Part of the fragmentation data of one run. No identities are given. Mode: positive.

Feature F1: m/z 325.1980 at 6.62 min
269.1381 1
325.1989 100

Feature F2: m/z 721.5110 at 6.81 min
89.0592 3
129.0769 2
145.0959 2
151.1052 2
153.0577 2
177.1137 2
201.1647 2
282.1856 3
337.0980 4
338.0994 2
355.2863 2
375.7794 2
407.1819 5
581.2538 2
661.4479 2
663.4679 2
717.4209 2
718.3989 3
718.4568 4
719.4188 4
719.4506 4
721.5049 100

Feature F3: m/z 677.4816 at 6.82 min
81.0663 2
133.1008 2
149.0607 2
184.0714 5
205.1289 2
239.1829 2
253.1761 2
275.2003 1
316.1564 1
333.3250 3
337.1085 12
339.1172 2
355.2777 4
365.1361 26
366.1365 8
389.2651 2
633.4077 2
657.4517 1
674.5179 2
675.3776 2
675.4562 3
677.4825 100

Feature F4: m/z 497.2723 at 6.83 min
89.0585 1
133.0844 2
136.9321 1
141.0979 1
157.1024 1
188.1024 2
224.1327 1
283.1753 1
368.1786 1
392.7624 1
395.2019 2
421.3623 2
440.0842 1
441.2135 4
453.3349 1
479.3908 6
479.4323 1
494.5694 4
494.7437 1
495.3053 2
495.5698 4
497.2754 100

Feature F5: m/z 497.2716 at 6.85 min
86.1102 3
109.1021 4
119.0774 2
133.0854 10
157.1131 3
271.2896 2
273.1366 2
275.1983 2
323.2443 2
326.3090 2
347.1399 2
378.3319 2
441.2057 6
459.3621 3
479.3358 5
479.3772 5
480.3881 2
494.2435 3
494.5608 11
495.3282 5
495.5681 4
497.2726 100

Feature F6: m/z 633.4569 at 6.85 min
98.0602 1
134.0913 2
151.1451 1
217.1223 1
261.1153 4
285.1467 1
311.2575 2
337.1028 1
410.1172 2
477.2945 1
490.8223 1
508.2136 3
555.3531 1
601.3659 1
627.3786 1
630.2368 12
630.4081 2
630.6822 2
631.2391 5
631.4308 3
631.5192 1
633.4554 100

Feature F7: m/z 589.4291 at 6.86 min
100.0816 1
133.0916 3
135.1181 2
147.1176 2
167.1131 1
187.2172 2
215.0993 1
241.0423 1
257.1490 1
258.2653 1
275.1241 1
277.1040 1
310.3100 2
374.7836 1
428.2399 1
551.2326 1
551.4409 2
567.7450 1
586.3289 1
586.4879 2
587.4124 3
589.4308 100

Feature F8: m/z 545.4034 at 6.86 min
84.0796 1
99.1221 1
149.1316 2
179.0718 1
184.1211 1
213.0615 1
225.0987 1
227.1025 1
233.0806 2
234.0921 2
292.9006 1
337.1068 5
385.8061 1
445.1616 1
457.8104 1
483.7593 2
525.3787 1
542.3625 1
542.8406 2
543.3387 5
543.3869 5
545.4030 100

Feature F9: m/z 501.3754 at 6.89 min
90.0606 1
124.0788 1
191.1408 2
221.1390 1
263.1485 1
272.1777 1
285.0692 1
301.2054 1
326.2085 1
388.2109 1
389.2705 1
391.3712 1
395.2189 1
428.2107 1
439.0125 1
441.3063 1
443.3412 1
482.4326 1
499.0724 2
499.3714 35
499.5493 1
501.3766 100

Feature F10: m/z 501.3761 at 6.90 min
115.0692 1
117.0918 1
123.0464 1
146.1469 1
161.0987 1
166.0862 1
175.1099 1
232.1201 1
278.1796 1
287.1426 1
342.6901 1
395.2304 1
430.2305 1
457.3375 1
493.3446 2
494.3461 1
494.8367 1
498.2888 1
499.0870 1
499.2963 2
499.3730 17
501.3758 100

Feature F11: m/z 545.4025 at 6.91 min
77.9478 1
87.9289 1
117.0894 1
134.0767 1
186.1252 1
227.1245 1
233.0635 2
234.9571 1
315.1611 2
331.2226 1
337.1015 2
337.2662 1
351.2567 2
389.1977 1
410.2389 1
431.2631 1
469.3475 1
499.1218 1
525.3732 1
542.5046 1
543.3840 2
545.4025 100

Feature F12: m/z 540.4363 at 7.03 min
89.0585 31
90.9760 15
111.1161 19
117.0874 24
129.0735 16
133.0846 28
142.0292 17
147.1116 20
177.1105 28
216.1527 15
227.1457 20
235.1589 15
271.2555 16
315.2991 15
327.1993 53
355.2868 15
369.7365 22
503.3288 15
523.4194 100
524.4324 15
538.2722 20
538.5414 15

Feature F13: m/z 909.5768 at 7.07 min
87.0444 6
185.1327 4
196.9354 4
223.9232 4
293.2097 4
337.1866 4
379.1793 4
519.2502 4
592.3278 4
597.2800 5
671.3732 4
683.4545 4
839.5345 4
847.2225 4
863.5776 5
905.5723 5
905.6408 5
906.5025 12
906.5554 6
906.6442 8
907.5851 12
909.5792 100

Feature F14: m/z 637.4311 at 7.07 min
101.0717 6
111.0772 4
183.1945 5
280.8188 4
325.1971 28
325.2537 4
337.1043 34
338.1056 5
357.2724 4
375.2012 5
393.2175 6
401.2826 6
427.1801 4
451.3234 5
482.2696 9
560.3649 4
620.1946 6
633.4532 26
634.3931 4
634.4582 100
635.4549 29
637.4261 81

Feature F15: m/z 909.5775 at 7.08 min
87.0450 16
88.0463 6
121.0598 6
133.0853 5
156.0754 6
164.9390 6
337.1123 11
351.1755 7
353.2221 6
469.2849 5
521.3350 6
570.3884 6
636.2980 5
793.4979 5
817.5757 6
863.5792 20
905.5133 6
905.6268 10
906.5474 9
906.6172 7
907.5677 19
909.5782 100

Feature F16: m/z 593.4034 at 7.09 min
97.0642 5
99.1195 7
112.0824 5
135.0802 6
147.0511 5
157.1015 7
177.1082 6
217.1266 5
303.1421 8
309.1938 8
337.1046 8
339.1192 5
342.2191 8
415.3607 6
584.1530 5
589.4197 10
589.4515 6
590.3548 6
590.4306 92
591.3047 11
591.4282 28
593.4025 100

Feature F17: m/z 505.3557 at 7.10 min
91.0558 7
136.0517 7
138.1339 8
174.9775 5
183.1721 5
184.0734 6
195.1438 5
233.1119 6
277.2274 7
361.0966 6
377.1927 5
431.2838 6
445.3282 5
455.7068 6
467.2152 8
475.1416 6
484.6546 6
502.3828 31
503.2806 15
503.3426 19
503.3901 14
505.3521 100

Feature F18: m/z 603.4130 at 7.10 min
95.0837 7
111.0769 7
133.0908 7
137.0975 13
145.0940 6
215.1827 7
239.1803 8
326.1904 7
327.2653 9
334.3135 8
337.1175 8
348.2704 7
365.1428 22
367.1617 7
394.3044 8
463.2390 7
505.3202 10
586.4149 8
593.2180 7
600.4545 10
601.3493 16
603.4077 100

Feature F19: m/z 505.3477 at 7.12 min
87.0450 5
123.0273 4
124.1153 4
127.1105 4
175.0230 4
195.1328 4
199.0200 4
205.1239 4
218.1314 4
227.1219 5
267.8757 4
279.2269 4
300.2380 4
306.2841 4
421.2599 4
443.3493 5
468.3308 4
491.6882 5
502.3772 50
503.3264 8
503.3770 19
505.3494 100

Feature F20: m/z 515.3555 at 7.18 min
85.1027 4
99.0763 4
129.0943 4
139.0799 5
191.1830 3
236.1549 5
240.0517 4
242.2853 3
335.2589 4
339.3069 5
348.2259 4
355.3115 4
380.1650 4
383.9405 3
419.3156 4
430.8217 4
469.3279 6
497.3821 3
499.3376 5
513.3427 8
513.3736 11
515.3554 100

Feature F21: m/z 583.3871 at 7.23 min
89.0614 5
175.1318 10
197.0702 8
210.0527 7
215.1454 8
217.1313 6
240.1428 6
243.2884 5
371.2423 11
397.2824 6
398.3897 7
487.3094 9
505.3338 10
506.3201 7
565.3649 6
569.4472 5
572.9055 6
580.9391 6
581.2875 6
581.3768 9
581.4328 12
583.3944 100

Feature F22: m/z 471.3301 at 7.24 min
89.0235 4
122.1059 6
177.1124 4
185.0133 4
215.1869 4
260.2223 6
269.1500 4
283.1161 4
283.2090 5
309.2877 4
391.3015 4
396.1719 4
400.7277 4
404.8211 5
437.2917 4
453.2862 4
455.3691 5
456.7883 6
468.5341 4
469.3317 18
469.4420 5
471.3276 100

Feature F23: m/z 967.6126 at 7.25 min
121.1013 13
143.0898 10
227.1216 6
291.0991 7
379.1512 6
402.3015 7
453.2654 10
455.2037 6
515.3177 6
665.4388 7
727.3056 7
764.9480 8
876.6297 6
921.6158 22
922.6176 6
933.7116 7
963.5688 10
963.6723 15
964.5720 7
964.6381 13
965.6199 7
967.6123 100

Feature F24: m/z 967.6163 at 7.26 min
184.0703 5
282.8315 4
399.3190 4
425.2780 6
499.3983 4
515.3210 4
621.4792 5
626.3134 4
647.4346 4
782.0109 5
921.5132 4
921.6077 9
922.6193 7
923.6310 4
923.6541 6
962.6675 5
963.6680 8
964.6508 4
965.6007 5
965.6470 4
965.6920 6
967.6208 100

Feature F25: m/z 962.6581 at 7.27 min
81.0697 25
87.0428 44
165.1224 23
311.2061 25
384.2708 24
429.2459 20
463.2311 18
483.9140 23
497.2675 23
506.3634 18
513.1085 20
523.2513 22
580.3568 18
615.4512 18
651.4399 18
921.6151 22
938.9149 22
945.6301 19
947.6450 19
959.6140 22
960.6138 42
962.6625 100

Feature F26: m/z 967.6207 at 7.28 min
139.1183 4
193.1064 5
264.2765 4
273.2206 5
358.9477 4
500.3806 4
513.3428 4
519.6656 5
529.3533 4
536.3786 4
655.3392 4
721.3892 4
863.5885 5
921.6132 12
922.6333 10
951.6224 5
963.6726 9
964.6703 11
964.7112 5
965.0467 5
965.6500 8
967.6166 100

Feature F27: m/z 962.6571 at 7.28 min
87.0431 100
99.0854 32
217.1646 39
280.1379 29
317.1535 28
326.1011 40
407.3469 27
432.0790 33
458.2892 28
465.2242 28
476.1657 28
478.2652 35
489.2493 28
825.4410 28
921.6147 49
922.6383 35
931.6608 28
943.5900 48
949.6100 30
959.5497 38
959.6349 31
962.6564 98

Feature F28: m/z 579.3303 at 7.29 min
134.9834 11
145.0037 13
152.9929 15
180.9876 46
188.9934 18
216.9916 9
219.0083 10
235.0025 42
237.0537 13
244.9865 15
262.9952 100
263.9981 14
319.0528 7
347.1205 10
375.1241 10
449.1920 22
450.2156 8
505.2598 32
506.2640 10
523.2626 13
577.3851 9
579.3338 66

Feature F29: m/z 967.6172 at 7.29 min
87.0468 3
125.0016 4
333.2038 3
385.2296 4
516.3117 3
535.0990 5
545.3682 3
559.3984 7
560.2802 3
560.3706 4
581.9786 6
589.3600 4
592.2125 4
601.3062 5
831.5627 4
839.4013 4
921.6158 14
922.8388 4
963.6993 5
965.5478 5
965.5931 5
967.6179 100

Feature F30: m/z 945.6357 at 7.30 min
87.0438 11
146.0953 4
155.1028 5
170.9381 3
261.1802 3
315.1003 7
320.2281 3
369.1169 3
401.9881 3
448.3345 3
455.2371 3
499.2490 6
601.2427 4
601.3125 100
601.3740 3
602.3127 41
603.3242 8
665.4374 3
692.6964 3
942.6471 3
943.0715 3
943.5925 3

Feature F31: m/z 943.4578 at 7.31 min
87.0434 7
177.0264 3
179.0694 4
259.0320 6
260.0316 3
287.1133 2
315.0964 10
316.1023 2
427.1855 3
443.1764 3
471.1733 3
545.2566 3
601.3110 100
602.3156 32
603.3186 10

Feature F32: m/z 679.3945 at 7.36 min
101.0719 48
142.9483 4
145.0294 3
205.9742 3
206.9683 4
235.0032 3
247.2104 3
262.9917 7
337.1054 27
338.1077 11
365.1369 100
365.3215 4
366.1402 24
366.2455 5
407.1011 3
476.2174 3
505.2357 4
555.3925 3
573.3839 3
579.3315 8
646.4136 3
677.4155 9

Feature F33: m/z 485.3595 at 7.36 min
109.0668 7
127.0740 7
147.1003 6
169.0858 8
171.0110 5
195.0199 5
203.1148 5
204.0698 5
224.1154 7
229.1703 7
337.0966 4
353.3724 4
386.9820 7
404.3131 5
433.8142 5
468.3748 7
482.2823 16
482.3823 9
482.5412 6
483.3167 13
483.3770 57
485.3617 100

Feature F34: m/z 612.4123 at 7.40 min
81.0293 8
87.0423 5
101.0741 4
101.0985 4
131.0491 3
183.1035 4
213.1079 7
215.1417 4
248.8990 5
249.0034 3
291.1920 3
323.8488 4
331.1432 3
365.1389 4
421.2730 4
443.3519 4
601.9178 4
602.3943 3
609.3786 8
609.9120 6
610.4229 7
612.4159 100

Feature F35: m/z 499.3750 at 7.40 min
81.0708 3
117.0918 3
123.0830 3
140.9697 3
163.1501 3
189.1256 3
193.1186 4
245.1477 3
248.9462 4
294.9309 4
315.1003 4
336.2296 3
371.0846 4
397.2616 4
415.2022 3
432.3138 3
456.3201 3
458.3065 3
481.3612 3
496.5630 7
497.3615 20
499.3796 100

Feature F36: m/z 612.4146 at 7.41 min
89.0597 4
117.0931 9
164.1476 4
164.9309 4
179.0703 5
186.1236 5
197.1214 6
212.1219 4
215.1311 11
263.1203 4
337.1103 4
539.3033 4
580.0990 4
596.4398 4
601.9053 5
609.4064 6
609.4438 11
609.9104 8
610.3909 9
610.6024 5
610.6880 6
612.4212 100

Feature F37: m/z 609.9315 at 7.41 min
117.0913 85
174.1340 33
175.1310 52
198.1238 36
244.1605 39
273.1903 71
278.1543 37
291.2151 47
331.2490 62
333.1789 43
353.2104 37
365.1611 35
407.2993 33
481.3242 34
495.2776 36
514.3676 40
565.2998 38
573.4564 39
590.4073 34
601.9268 44
607.4155 58
608.3743 100

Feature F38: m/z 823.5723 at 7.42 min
81.0691 11
149.0955 8
151.1157 8
180.9108 9
262.2530 10
285.1758 12
343.1019 8
365.1318 16
475.3604 10
481.2772 9
483.3822 12
493.3224 11
499.3368 9
661.9665 9
740.0103 8
804.5766 10
818.5129 11
819.4934 24
819.5774 9
820.4961 31
821.4857 9
823.5728 100

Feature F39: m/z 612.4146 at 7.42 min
117.0954 4
175.1329 4
180.9886 3
186.1226 6
211.1264 2
233.1716 3
273.1895 3
302.2163 3
331.2278 3
333.1090 3
337.1051 3
419.3210 2
465.1893 3
595.3257 4
595.3516 3
599.4119 3
601.4198 3
601.9464 3
609.4583 3
609.8946 3
610.4164 8
612.4164 100

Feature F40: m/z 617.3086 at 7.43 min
142.9475 8
179.0701 7
180.0685 7
213.0465 8
233.1483 6
259.0296 6
269.1435 13
270.1389 8
286.0779 6
315.1015 21
326.2559 6
331.0938 10
333.1038 6
401.2858 6
486.7653 6
487.1793 9
561.2481 13
614.4157 6
614.4595 9
615.3137 6
615.4237 9
617.3115 100

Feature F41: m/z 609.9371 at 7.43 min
81.0368 22
89.0609 33
117.0892 48
163.1530 26
175.1296 44
186.1278 62
187.1318 22
195.0430 26
215.1438 28
261.1100 23
314.2929 20
317.1702 25
349.1706 20
534.3741 21
540.2814 28
595.3352 28
597.8873 24
599.9532 28
606.9470 27
607.4224 98
608.3651 100
609.9429 27

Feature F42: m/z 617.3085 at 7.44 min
87.0435 10
95.0476 8
125.0066 10
130.0952 8
151.1042 9
259.0317 11
269.1362 13
331.0849 17
337.1092 11
437.2585 8
459.2152 8
531.0338 9
543.2252 9
545.3824 9
563.2498 8
613.4032 10
613.9119 10
614.4306 25
615.3694 12
615.4174 27
615.5935 12
617.3094 100

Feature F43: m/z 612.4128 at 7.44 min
117.0917 9
167.1505 4
169.0426 4
175.1293 7
186.1247 5
215.1341 4
265.1198 4
315.0969 5
317.1657 4
337.1109 4
367.1747 4
389.1753 5
429.2882 4
485.8451 4
505.3292 5
514.1910 4
608.8743 6
609.3138 6
609.3715 8
609.4373 5
609.8820 4
612.4142 100

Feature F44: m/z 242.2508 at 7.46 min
85.1038 9
142.9511 13
146.0766 11
242.2490 100

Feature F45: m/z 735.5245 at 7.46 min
127.1476 10
149.0616 9
164.9251 18
276.1900 9
308.0887 11
337.1027 12
386.2539 9
400.2391 11
423.2736 10
475.2787 10
572.4471 16
578.4388 11
626.8834 10
711.9711 11
729.9589 11
730.2805 12
732.3538 11
732.5848 13
733.4572 17
733.5334 11
733.5826 13
735.5202 100

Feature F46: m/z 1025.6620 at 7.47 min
87.0444 9
88.0505 5
276.8672 5
293.2164 5
462.2471 5
499.3712 6
517.2986 5
533.3090 4
551.3202 15
645.4257 5
879.5775 5
921.5067 5
979.6553 8
980.6341 8
981.6613 8
982.6266 6
1021.7113 12
1021.7791 6
1022.6732 9
1022.7157 13
1023.6114 5
1025.6611 100

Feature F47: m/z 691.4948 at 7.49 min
99.1147 8
101.0746 12
142.9435 11
145.0863 7
157.0360 8
160.1109 7
172.0663 7
298.2813 7
307.2220 7
337.0967 21
338.0898 7
366.1366 8
391.2897 7
489.3448 10
617.8437 7
685.4175 14
688.3598 11
688.4287 8
688.5689 11
689.4064 10
689.4641 10
691.4969 100

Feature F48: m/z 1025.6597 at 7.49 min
155.1088 5
271.1562 6
327.2190 4
331.3526 4
443.2820 5
499.3753 9
522.3961 5
551.3239 7
808.7853 7
828.4238 5
845.5225 4
872.0974 4
922.6038 4
937.6315 4
979.6516 6
980.6635 6
1011.4131 4
1020.7266 6
1021.7175 8
1022.7208 6
1023.6966 6
1025.6560 100

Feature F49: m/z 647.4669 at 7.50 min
121.0588 3
127.1417 3
161.1384 2
187.0118 3
189.1641 2
219.1800 3
269.0198 3
333.2119 3
337.0609 4
337.1037 100
337.1549 3
338.1032 10
343.2140 3
346.2524 2
584.2101 3
641.4128 3
641.8987 3
642.9353 5
644.9130 3
645.4167 3
645.4583 4
647.4645 55

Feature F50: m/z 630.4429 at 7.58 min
99.0828 44
101.0936 29
117.0910 100
139.0739 20
175.1368 55
186.1248 50
207.1448 21
233.1722 22
337.0858 19
349.2562 20
350.2852 25
362.6913 20
367.1005 22
443.3994 24
447.8159 19
619.3908 54
619.7806 28
619.8884 48
620.4067 24
621.4122 26
627.3851 22
627.4468 20

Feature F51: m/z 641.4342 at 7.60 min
117.0921 10
157.1055 5
175.1300 7
186.1244 6
215.1453 9
233.1761 8
325.1967 12
326.1986 4
337.0814 4
337.1124 10
357.2804 13
465.3760 4
485.2916 5
558.9545 4
565.3173 4
630.9499 4
633.0128 4
637.8754 4
638.4439 6
638.9507 10
639.4554 9
641.4344 100

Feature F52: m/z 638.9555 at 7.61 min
117.0906 100
175.1299 36
186.1253 37
215.1225 21
215.1454 37
233.1735 38
242.1915 21
244.1632 42
273.1750 23
282.1968 21
309.2792 69
325.1949 70
337.1068 60
357.2838 31
421.3486 23
635.3807 26
635.4127 34
635.4556 30
636.4198 27
637.3896 46
637.4346 25
638.9594 30

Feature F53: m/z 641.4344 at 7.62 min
117.0900 6
175.1324 3
186.1242 4
215.1452 3
234.1816 3
245.1726 3
273.2243 2
293.2070 3
325.2008 10
337.0480 2
337.1058 13
357.2836 5
415.3080 3
453.3337 3
486.2282 3
563.3756 3
576.0606 3
630.4493 4
638.4501 3
638.9587 14
639.4339 5
641.4340 100

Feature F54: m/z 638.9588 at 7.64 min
101.0732 54
117.0919 67
149.0994 41
244.1680 100
303.2026 35
357.2820 67
360.2411 35
463.3798 39
465.3575 35
486.3651 39
545.3543 68
619.4525 37
623.4195 38
630.9562 55
631.4590 40
635.4152 62
635.4600 68
636.4484 38
636.5408 37
637.4009 73
637.4280 73
638.9573 56

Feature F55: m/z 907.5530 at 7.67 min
91.0562 3
117.0897 3
241.0267 2
279.1857 2
283.1701 3
297.1728 3
337.1171 3
406.3358 3
415.1886 3
489.3181 3
489.3453 3
533.3538 4
562.4418 3
569.3203 3
711.0272 2
809.6766 3
810.9534 2
903.6131 4
903.6782 3
903.7197 3
905.6144 6
907.5515 100

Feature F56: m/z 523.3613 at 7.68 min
82.9453 4
87.0408 4
87.0520 4
89.0586 5
100.0877 3
124.9974 3
125.1311 4
160.1214 4
201.0081 4
212.0940 4
285.2695 5
331.1371 4
339.2560 6
363.2517 4
381.9716 5
478.9483 4
515.3655 4
520.3203 21
520.4045 4
520.8122 16
521.3460 28
523.3564 100

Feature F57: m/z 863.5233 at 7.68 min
125.0033 4
198.9146 4
249.0643 5
251.7325 4
276.1543 5
337.1133 6
338.1080 3
365.0374 4
365.1336 4
378.2203 3
483.3769 3
490.8279 3
551.3261 26
552.3285 9
619.3868 4
706.4726 3
859.4773 4
859.5974 6
859.6501 9
861.5574 8
861.8517 3
863.5275 100

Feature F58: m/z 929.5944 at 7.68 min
99.1155 6
315.2525 6
323.0833 9
331.1703 6
357.2595 7
445.3098 6
455.1673 7
471.3340 6
483.3740 8
487.2515 6
489.3393 19
490.3367 9
504.6932 6
507.2758 7
533.3616 17
577.3924 7
721.5247 6
788.5348 7
864.5392 7
925.6694 7
926.5804 8
929.5880 100

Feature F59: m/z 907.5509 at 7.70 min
85.0972 3
177.1121 3
254.1445 2
262.1817 2
283.1655 3
297.1864 4
319.2133 4
357.2311 3
391.4569 3
429.3675 2
439.2823 2
489.3503 6
505.7989 3
598.4293 2
614.4749 3
617.2780 3
721.4924 2
903.5814 5
904.6352 3
905.5074 3
905.5936 4
907.5494 100

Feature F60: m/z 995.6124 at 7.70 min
120.0155 3
149.1414 4
180.1061 3
199.1650 3
296.1826 3
310.1646 3
318.9801 4
524.3583 5
526.3448 4
553.3617 4
577.3247 5
611.3505 3
641.3425 4
651.3929 3
804.0149 5
909.5568 3
925.5540 3
991.6446 4
991.7488 4
992.6794 3
993.6025 3
995.6028 100

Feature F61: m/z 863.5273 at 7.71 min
115.0732 4
182.9883 4
337.1031 10
339.1099 4
355.1804 3
357.2663 3
402.2956 6
421.1781 3
465.2702 3
477.2442 6
523.3563 6
545.3448 4
547.3925 5
551.3174 44
552.2605 4
552.3295 13
603.4218 3
777.6712 3
859.5886 4
860.6027 8
861.5905 10
863.5245 100

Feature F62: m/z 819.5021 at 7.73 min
111.0217 3
133.1052 4
141.1626 6
182.9802 3
242.8209 3
265.1508 3
265.1946 3
283.0133 4
337.1094 8
384.8240 3
415.1828 7
433.3831 3
438.3028 4
442.3323 3
503.2323 3
572.4631 3
783.6354 3
815.4605 3
816.9778 3
817.5104 4
817.5628 11
819.4985 100

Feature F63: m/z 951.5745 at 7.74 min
88.8603 3
121.0268 3
227.1455 3
365.1386 3
401.2948 3
402.9425 2
445.3201 2
504.2580 2
551.3998 2
558.3073 2
649.3721 3
674.6957 3
714.3123 3
741.4730 2
797.0717 2
852.3392 2
944.7868 3
947.6516 3
947.7197 3
949.1871 3
949.6424 6
951.5799 100

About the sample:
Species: Homo sapiens
Acquired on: maXis
Preparation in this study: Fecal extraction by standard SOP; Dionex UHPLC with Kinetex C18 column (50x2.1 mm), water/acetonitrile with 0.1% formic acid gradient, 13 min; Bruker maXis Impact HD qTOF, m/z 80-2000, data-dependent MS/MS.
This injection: material: feces
Title: Danone fermentation study
Keywords: fecal, fermentation, fermented foods
MassIVE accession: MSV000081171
